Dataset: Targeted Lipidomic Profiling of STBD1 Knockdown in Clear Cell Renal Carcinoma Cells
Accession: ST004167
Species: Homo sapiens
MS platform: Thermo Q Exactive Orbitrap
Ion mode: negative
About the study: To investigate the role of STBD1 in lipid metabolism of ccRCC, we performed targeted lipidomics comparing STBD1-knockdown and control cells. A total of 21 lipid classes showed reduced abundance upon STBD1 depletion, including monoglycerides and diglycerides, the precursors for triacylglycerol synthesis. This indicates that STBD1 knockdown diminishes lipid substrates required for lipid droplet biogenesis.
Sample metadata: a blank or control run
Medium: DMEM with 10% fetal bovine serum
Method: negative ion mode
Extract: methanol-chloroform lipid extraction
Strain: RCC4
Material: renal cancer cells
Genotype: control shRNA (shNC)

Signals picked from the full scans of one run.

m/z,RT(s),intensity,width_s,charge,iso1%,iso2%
806.4967,520,8.8e4,8,1,50,-
1091.5299,520,7.0e4,7,1,55,-
1076.6377,520,6.6e4,8,1,75,-
945.5246,520,5.7e4,8,-,-,-
760.5493,520,5.2e4,8,-,-,-
221.8421,520,4.8e4,15,-,-,-
238.8913,520,3.8e4,16,-,-,-
972.5473,520,3.3e4,8,-,-,-
875.4858,520,3.3e4,7,-,-,-
860.5817,520,3.2e4,12,-,-,-
770.5348,520,2.6e4,8,-,-,-
656.8855,520,2.4e4,11,-,-,-
211.0971,520,2.1e4,13,-,-,-
253.1807,520,1.3e4,11,-,-,-
770.5785,522,6.3e4,8,1,47,-
954.5213,522,3.8e4,6,-,-,-
1100.5262,522,3.3e4,6,1,62,-
217.8652,522,2.8e4,11,-,-,-
205.8392,522,2.1e4,10,-,-,-
257.1394,522,2.0e4,8,-,-,-
877.5024,522,1.9e4,8,-,-,-
257.8190,522,1.8e4,11,-,-,-
761.5822,523,9.5e4,10,-,-,-
1032.5393,523,7.0e4,8,1,47,-
850.4831,523,6.8e4,8,1,42,-
886.5320,523,4.6e4,10,-,-,-
588.8982,523,3.6e4,13,-,-,-
204.9399,523,2.7e4,15,-,-,-
442.8940,523,2.7e4,28,-,-,-
986.4608,523,2.6e4,8,-,-,-
255.2328,523,2.4e4,15,-,-,-
520.9102,525,6.8e4,8,-,-,-
310.9312,525,6.5e4,31,-,-,-
219.8450,525,5.5e4,20,-,-,-
918.4721,525,4.9e4,6,-,-,-
818.5434,525,4.6e4,10,1,73,81
238.9315,525,3.6e4,5,-,-,-
1036.4737,525,3.5e4,8,-,-,-
396.8910,525,3.0e4,13,-,-,-
233.1027,525,3.0e4,10,-,-,-
